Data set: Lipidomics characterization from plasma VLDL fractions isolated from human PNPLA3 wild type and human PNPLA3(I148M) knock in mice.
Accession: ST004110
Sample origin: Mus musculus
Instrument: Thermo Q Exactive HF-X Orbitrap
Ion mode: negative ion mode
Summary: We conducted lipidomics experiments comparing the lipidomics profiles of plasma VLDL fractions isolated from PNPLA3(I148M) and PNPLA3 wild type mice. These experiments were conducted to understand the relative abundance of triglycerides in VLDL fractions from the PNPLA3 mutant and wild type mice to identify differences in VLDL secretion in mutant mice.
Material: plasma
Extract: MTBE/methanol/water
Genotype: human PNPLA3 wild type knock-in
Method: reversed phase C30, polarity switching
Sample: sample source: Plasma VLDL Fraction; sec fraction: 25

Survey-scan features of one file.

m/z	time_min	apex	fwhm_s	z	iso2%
249.0415	0.18	3.1e5	10	-	-
249.0484	0.23	4.0e5	4	-	-
231.9316	0.26	1.4e6	6	-	-
225.8971	0.27	3.4e5	7	-	-
215.8683	0.27	3.4e5	5	-	-
249.0447	0.43	4.8e5	30	-	-
235.9262	0.53	7.2e6	4	1	2
348.8699	0.53	1.6e6	47	-	-
231.9317	0.53	1.0e6	4	-	-
225.8972	0.53	8.6e5	4	-	-
207.9309	0.53	6.0e5	4	-	-
233.9309	0.53	4.8e5	4	-	-
209.9266	0.53	3.4e5	4	-	-
248.9004	0.55	4.9e5	28	-	-
248.9045	0.59	3.7e5	8	-	-
248.8969	0.64	3.2e5	15	-	-
356.9011	0.88	1.1e6	46	-	-
312.9111	0.91	4.0e5	45	-	-
358.8992	0.92	4.7e5	45	-	-
346.8722	0.94	2.3e6	47	-	-
201.8017	0.98	1.3e7	3	-	-
219.8915	0.98	2.4e6	4	-	-
221.8886	0.98	2.0e6	4	-	-
200.8051	0.98	1.3e6	3	-	-
203.7988	0.98	1.1e6	3	-	-
223.8857	0.98	6.3e5	4	-	-
205.8394	1.00	1.9e7	5	-	-
207.8364	1.00	1.8e7	5	1	33
257.8192	1.00	1.8e7	4	-	-
255.8223	1.00	1.6e7	4	-	-
259.8160	1.00	6.7e6	4	-	-
299.8663	1.00	3.1e6	4	-	-
297.8693	1.00	2.8e6	4	-	-
215.8682	1.00	1.9e6	5	-	-
339.9163	1.00	1.6e6	4	-	-
341.9133	1.00	1.5e6	4	-	-
261.8127	1.00	1.3e6	4	-	-
219.8452	1.00	1.1e6	4	-	-
203.8441	1.00	1.1e6	4	-	-
223.8485	1.00	1.0e6	4	-	-
256.8221	1.00	1.0e6	4	-	-
221.8515	1.00	1.0e6	4	-	-
253.8268	1.00	9.8e5	4	-	-
301.8631	1.00	8.9e5	4	-	-
265.8509	1.00	7.7e5	4	-	-
221.8423	1.00	7.4e5	4	-	-
211.8305	1.00	6.8e5	4	-	-
343.9102	1.00	5.3e5	4	-	-
267.8476	1.00	4.5e5	4	-	-
225.8455	1.00	4.3e5	4	-	-
206.8395	1.00	3.8e5	4	-	-
249.0412	1.00	3.3e5	5	-	-
229.9202	1.00	3.2e5	5	-	-
217.8653	1.01	1.4e6	5	-	-
241.9944	1.01	6.2e5	6	-	-
298.9432	1.01	3.5e5	10	-	-
248.8977	1.07	3.6e5	22	-	-
205.8396	1.18	2.2e7	4	-	-
207.8365	1.18	2.2e7	4	-	-
235.9261	1.18	1.1e7	4	1	-
209.8335	1.18	6.8e6	4	-	-
201.8018	1.18	6.3e6	4	-	-
273.8276	1.18	5.1e6	4	-	-
215.8683	1.18	4.5e6	4	-	-
275.8243	1.18	4.4e6	4	-	-
231.9316	1.18	3.8e6	4	-	-
217.8653	1.18	2.9e6	4	-	-
219.8915	1.18	1.8e6	4	-	-
221.8887	1.18	1.7e6	4	-	-
203.8441	1.18	1.4e6	4	-	-
225.8971	1.18	1.1e6	4	-	-
233.9307	1.18	7.8e5	4	-	-
211.8306	1.18	7.6e5	4	-	-
229.9209	1.18	5.9e5	4	-	-
231.9176	1.18	5.6e5	4	-	-
219.8624	1.18	4.9e5	4	-	-
257.8193	1.18	4.5e5	4	-	-
359.9187	1.18	4.5e5	4	-	-
361.9155	1.18	4.1e5	4	-	-
255.8223	1.18	4.0e5	4	-	-
248.9046	1.18	3.9e5	12	-	-
362.8763	1.18	3.1e5	4	-	-
242.1764	1.19	3.7e5	11	1	-
305.1187	1.19	3.6e5	13	1	-
215.8683	1.28	1.0e6	4	-	-
217.8653	1.28	7.3e5	4	-	-
225.8971	1.28	3.9e5	5	-	-
275.8244	1.28	3.6e5	7	-	-
225.0718	1.30	8.5e5	9	1	-
209.0945	1.30	5.3e5	10	1	-
536.9750	1.30	4.0e5	8	1	50
248.9017	1.36	5.1e5	21	-	-
237.1261	1.38	5.5e5	9	1	-
249.0486	1.39	4.1e5	9	-	-
293.1762	1.42	7.6e5	10	1	-
207.8365	1.48	1.9e6	4	-	-
205.8394	1.48	1.9e6	4	-	-
209.8336	1.48	7.0e5	3	-	-
215.8682	1.48	6.6e5	5	-	-
217.8652	1.48	3.9e5	4	-	-
205.8394	1.59	7.7e6	4	-	-
207.8364	1.59	7.3e6	4	-	-
235.9261	1.59	6.9e6	4	1	-
215.8683	1.59	3.6e6	4	-	-
217.8653	1.59	2.5e6	5	-	-
231.9316	1.59	1.7e6	4	-	-
225.8971	1.59	1.2e6	6	-	-
233.9307	1.59	5.1e5	4	-	-
265.1575	1.62	3.0e5	13	-	-
249.0447	1.75	4.7e5	28	-	-
248.8994	1.87	4.9e5	21	-	-
249.0494	1.87	3.4e5	3	-	-
311.1690	2.02	4.9e5	14	1	-
249.0454	2.10	5.2e5	20	-	-
248.8981	2.13	4.7e5	16	-	-
248.9053	2.22	3.4e5	23	-	-
248.9675	2.23	1.4e6	7	-	-
249.0498	2.23	3.1e5	12	-	-
612.3317	2.29	3.1e5	12	1	10
248.9012	2.38	5.1e5	15	-	-
524.2787	2.38	3.3e5	13	1	-
248.9931	2.41	3.2e5	51	-	-
588.3315	2.42	6.0e5	12	1	7
248.8978	2.47	4.1e5	7	-	-
325.1845	2.47	4.0e5	16	-	-
564.3313	2.52	1.3e6	10	1	7
248.9022	2.61	5.6e5	27	-	-
249.0491	2.65	4.5e5	8	-	-
249.0451	2.67	5.3e5	8	-	-
249.0458	2.82	5.5e5	4	-	-
248.9676	2.89	1.3e6	6	-	-
249.0466	3.09	6.1e5	14	-	-
249.0432	3.12	5.3e5	12	-	-
540.3315	3.19	1.0e7	11	1	5
231.9316	3.19	7.5e5	4	-	-
480.3100	3.19	4.7e5	10	1	-
248.9045	3.19	4.6e5	8	-	-
358.1073	3.19	3.9e5	27	1	-
329.1083	3.22	3.7e5	28	-	-
249.0426	3.31	5.4e5	16	-	-
235.9261	3.33	7.5e6	4	1	-
346.8721	3.33	5.6e6	9	-	-
348.8699	3.33	4.1e6	9	1	20
231.9316	3.33	2.9e6	4	-	-
356.9011	3.33	2.0e6	189	1	46
560.8762	3.33	9.1e5	33	-	-
312.9110	3.33	6.8e5	213	-	-
207.9309	3.33	6.0e5	4	-	-
210.8838	3.33	4.8e5	4	-	-
233.9307	3.33	4.5e5	4	-	-
562.8745	3.33	4.3e5	7	-	-
212.8815	3.33	3.7e5	4	-	-
314.9092	3.33	3.3e5	162	-	-
573.3909	3.37	5.7e6	10	1	6
572.3848	3.37	4.0e5	10	-	-
566.3471	3.39	1.7e6	11	1	6
248.9005	3.39	6.0e5	35	-	-
231.9316	3.47	9.0e5	4	-	-
215.8682	3.47	5.8e5	5	-	-
225.8971	3.47	4.0e5	5	-	-
248.9049	3.48	3.7e5	5	-	-
485.3385	3.50	1.7e6	9	1	4
231.9316	3.72	1.1e6	4	-	-
248.8997	3.72	6.4e5	13	-	-
207.9308	3.72	4.6e5	4	-	-
233.9307	3.72	3.9e5	4	-	-
249.0501	3.72	3.1e5	5	-	-
248.9045	3.84	4.9e5	10	-	-
249.0452	3.87	5.7e5	14	-	-
248.9675	3.96	1.6e6	9	-	-
249.0409	3.98	3.4e5	6	-	-
249.0422	4.19	4.5e5	8	-	-
231.9316	4.23	9.9e5	4	-	-
248.9930	4.29	3.5e5	105	-	-
248.9674	4.37	1.5e6	8	-	-
248.9015	4.50	6.3e5	38	-	-
568.3626	4.51	6.3e5	9	1	-
248.9854	4.51	6.3e5	17	-	-
249.0441	4.66	6.3e5	12	-	-
249.0488	4.72	5.3e5	9	-	-
231.9317	4.77	7.9e5	4	-	-
248.9049	4.77	4.6e5	5	-	-
352.2862	4.87	1.5e6	11	1	-
248.9048	4.90	5.1e5	6	-	-
233.9308	4.90	3.2e5	4	-	-
568.3627	4.95	6.7e6	11	1	6
248.9536	4.95	3.3e5	78	-	-
249.0422	5.11	4.9e5	13	-	-
248.9931	5.11	3.1e5	27	-	-
249.0457	5.14	6.2e5	11	-	-
249.0496	5.17	4.4e5	12	-	-
248.9010	5.20	6.8e5	22	-	-
248.9048	5.23	4.5e5	11	-	-
248.9854	5.36	7.1e5	20	-	-
249.0479	5.41	5.9e5	7	-	-
249.0449	5.45	6.5e5	22	-	-
248.8978	5.54	5.3e5	25	-	-
248.9051	5.63	4.8e5	12	-	-
248.9020	5.90	6.9e5	22	-	-
248.9427	5.96	3.0e5	95	-	-
248.9537	6.24	3.6e5	10	-	-
249.0415	6.29	4.4e5	6	-	-
249.0491	6.31	5.7e5	22	-	-
248.8998	6.51	8.3e5	28	-	-
248.9537	6.51	5.4e5	8	-	-
618.8681	6.54	3.4e5	87	-	-
620.8646	6.55	4.0e5	90	-	-
572.8878	6.55	3.5e5	84	-	-
570.8907	6.55	3.5e5	70	-	-
248.9042	6.58	5.3e5	4	-	-
248.9025	6.63	7.7e5	11	-	-
249.0409	6.64	3.2e5	5	-	-
248.9931	6.68	4.2e5	109	-	-
586.9036	6.68	3.7e5	82	-	-
622.8618	6.82	3.2e5	100	-	-
249.0021	6.94	3.2e5	29	-	-
249.0414	6.95	4.9e5	6	-	-
248.9002	6.97	8.3e5	32	-	-
248.9537	6.98	3.7e5	6	-	-
249.0060	7.06	3.4e5	35	-	-
249.0497	7.08	5.3e5	10	-	-
606.8493	7.14	3.2e5	83	-	-
465.3049	7.25	5.8e6	6	1	3
248.9045	7.26	6.5e5	9	-	-
249.0407	7.32	4.2e5	5	-	-
584.9064	7.32	3.3e5	83	-	-
813.5991	7.32	3.1e5	47	1	-
745.6119	7.34	1.6e6	45	1	14
249.0452	7.34	8.5e5	41	-	-
249.0487	7.35	7.1e5	7	-	-
248.8976	7.37	6.2e5	10	-	-
725.6430	7.41	4.1e5	45	-	-
248.8985	7.56	7.7e5	10	-	-
248.9023	7.60	7.8e5	17	-	-
479.3207	7.72	3.4e5	7	1	-
248.9853	7.78	1.1e6	51	-	-
249.0408	7.81	4.6e5	9	-	-
248.9675	8.02	2.2e6	8	-	-
249.0444	8.04	8.4e5	19	-	-
248.9536	8.09	4.7e5	37	-	-
249.0060	8.09	3.4e5	94	-	-
248.9047	8.13	6.0e5	11	-	-
248.9002	8.21	8.2e5	19	-	-
249.0425	8.30	7.3e5	7	-	-
248.9046	8.38	5.0e5	6	-	-
248.9853	8.46	1.1e6	93	-	-
249.0410	8.46	5.0e5	11	-	-
248.9012	8.47	8.5e5	4	-	-
249.0494	8.47	5.8e5	4	-	-
248.9536	8.47	3.8e5	13	-	-
249.0466	8.53	7.9e5	5	-	-
248.9037	8.58	6.6e5	5	-	-
248.9536	8.71	4.1e5	20	-	-
249.0454	8.74	8.1e5	8	-	-
248.9025	8.83	8.2e5	7	-	-
736.5208	8.86	1.3e6	7	1	13
249.0423	8.86	6.1e5	4	-	-
249.0019	8.94	4.4e5	26	-	-
248.9537	9.06	4.3e5	7	-	-
346.8721	9.08	1.3e6	10	-	-
348.8698	9.08	8.9e5	15	-	-
248.9031	9.15	8.1e5	27	-	-
249.0408	9.25	3.2e5	4	-	-
249.0468	9.34	8.5e5	32	-	-
248.8965	9.36	4.6e5	8	-	-
249.0488	9.45	6.3e5	4	-	-
249.0417	9.49	4.5e5	7	-	-
248.9408	9.49	3.7e5	124	-	-
248.9014	9.54	8.3e5	7	-	-
248.9051	9.59	6.1e5	12	-	-
249.0457	9.64	8.3e5	19	-	-
248.8973	9.64	5.5e5	16	-	-
248.9536	9.76	3.4e5	12	-	-
249.0421	9.80	5.9e5	4	-	-
248.9024	9.85	8.2e5	13	-	-
348.8698	9.89	1.0e6	5	-	-
249.0425	10.05	6.6e5	4	-	-
346.8721	10.08	1.2e6	7	-	-
248.9009	10.10	7.9e5	5	-	-
249.0494	10.10	5.7e5	4	-	-
248.9047	10.16	5.5e5	4	-	-
249.0448	10.18	8.7e5	6	-	-
249.0487	10.26	7.3e5	12	-	-
701.5851	10.29	3.4e5	31	-	-
248.9536	10.30	4.4e5	39	-	-
248.9055	10.45	5.1e5	4	-	-
249.0487	10.58	7.8e5	7	-	-
745.5524	10.64	6.7e5	11	1	15
248.8999	10.67	8.8e5	20	-	-
248.9406	10.74	3.9e5	20	-	-
248.8970	10.77	6.1e5	4	-	-
249.0418	10.85	7.0e5	5	-	-
248.9676	10.89	2.2e6	11	-	-
874.5620	10.99	4.8e5	11	1	-
824.5465	10.99	3.2e5	12	1	-
249.0404	11.07	3.3e5	8	-	-
280.9399	11.13	4.2e5	328	-	-
248.8972	11.17	5.7e5	9	-	-
346.8721	11.19	8.7e5	5	-	-
800.5465	11.25	9.8e5	18	1	14
733.5515	11.25	3.5e5	10	1	-
248.9005	11.32	8.8e5	36	-	-
248.9447	11.32	3.4e5	64	-	-
248.9930	11.35	5.4e5	553	-	-
850.5621	11.36	9.8e5	11	1	18
249.0497	11.41	5.7e5	14	-	-
249.0466	11.45	9.0e5	85	-	-
857.5201	11.51	1.3e6	8	1	16
248.9536	11.52	3.9e5	12	-	-
824.5468	11.54	4.5e5	11	1	-
826.5620	11.60	1.2e6	10	1	15
249.0424	11.60	7.1e5	27	-	-
883.5361	11.63	8.2e5	7	1	14
833.5203	11.69	5.0e5	7	1	12
348.8697	11.80	5.5e5	4	-	-
248.9043	11.86	6.8e5	7	-	-
249.0060	11.95	3.6e5	187	-	-
800.5464	12.00	6.6e5	10	1	17
248.9013	12.03	8.8e5	12	-	-
828.5644	12.04	8.1e5	7	1	14
212.9106	12.07	3.8e5	4	-	-
719.5881	12.07	3.4e5	11	-	-
384.9357	12.07	3.1e5	88	-	-
229.0441	12.13	6.6e6	394	1	-
248.9047	12.13	6.1e5	4	-	-
620.8646	12.13	3.1e5	23	-	-
778.6387	12.16	3.6e5	8	-	-
747.5676	12.17	4.8e6	10	1	12
709.6480	12.17	8.5e5	17	-	-
918.5500	12.17	7.7e5	10	1	-
586.9035	12.17	3.3e5	18	-	-
572.8877	12.17	3.1e5	14	-	-
850.5621	12.20	2.1e7	10	1	16
248.9018	12.25	9.1e5	11	-	-
710.6512	12.25	3.7e5	21	1	-
729.6167	12.26	3.3e6	28	1	12
876.5779	12.26	1.8e6	10	1	22
538.8611	12.27	7.5e5	17	-	-
484.9547	12.27	4.4e5	20	-	-
249.0021	12.27	3.4e5	20	-	-
458.8948	12.27	3.4e5	17	-	-
518.9158	12.29	8.8e5	18	-	-
514.9217	12.29	3.1e5	18	1	-
554.8738	12.30	5.5e5	18	-	-
1025.2554	12.30	5.2e5	6	-	-
508.8943	12.30	3.1e5	17	-	-
502.9034	12.32	9.4e5	18	1	-
536.8642	12.32	5.9e5	18	-	-
1026.2556	12.32	5.6e5	7	1	50
500.9064	12.32	3.6e5	18	-	-
472.9358	12.32	3.2e5	22	-	-
782.6396	12.33	4.2e6	10	1	13
369.1030	12.35	3.3e5	11	-	-
413.0908	12.35	3.0e5	9	-	-
329.1082	12.36	5.6e6	10	1	-
797.6044	12.36	2.0e6	8	1	12
343.1239	12.36	4.2e5	15	-	-
793.6309	12.36	3.4e5	8	1	-
443.1517	12.36	3.2e5	9	1	-
248.9621	12.38	1.4e7	7	1	2
343.0875	12.38	2.3e6	9	1	-
426.9682	12.38	1.7e6	19	-	-
279.0867	12.38	9.4e5	20	1	36
371.1188	12.38	8.5e5	10	-	-
813.5988	12.38	8.1e5	6	1	-
777.6353	12.38	6.2e5	8	-	-
244.0554	12.38	5.3e5	8	-	-
299.0976	12.38	4.8e5	9	-	-
372.1137	12.38	4.2e5	11	-	-
355.0870	12.38	3.8e5	8	-	-
357.1033	12.39	2.8e7	11	1	2
315.0926	12.39	5.1e6	14	1	3
286.0659	12.39	2.5e6	11	1	-
312.0429	12.39	2.4e6	10	1	-
383.0801	12.39	1.4e6	10	1	-
280.9398	12.39	1.3e6	9	-	-
384.9357	12.39	9.1e5	7	-	-
265.0713	12.39	7.4e5	16	1	-
293.1763	12.39	6.0e5	23	-	-
456.9605	12.39	5.4e5	10	-	-
808.5360	12.39	3.7e5	7	1	-
455.1518	12.39	3.2e5	8	-	-
396.8913	12.41	1.6e6	10	1	36
226.9784	12.41	1.1e6	15	-	-
550.8803	12.41	6.6e5	17	1	-
306.1059	12.41	4.0e5	17	-	-
346.8723	12.41	4.0e5	4	-	-
740.5481	12.42	6.3e6	8	1	9
248.9853	12.42	1.3e6	101	-	-
516.9187	12.42	7.5e5	18	1	-
552.8772	12.42	7.5e5	18	-	-
248.8965	12.42	5.1e5	8	-	-
540.8585	12.42	4.9e5	18	-	-
739.5418	12.42	4.2e5	8	-	-
249.0466	12.43	9.7e5	14	-	-
520.9125	12.43	6.6e5	18	1	37
506.8973	12.43	6.0e5	19	-	-
248.9972	12.43	3.3e5	89	-	-
588.8352	12.43	3.3e5	17	-	-
504.9004	12.45	1.0e6	18	-	-
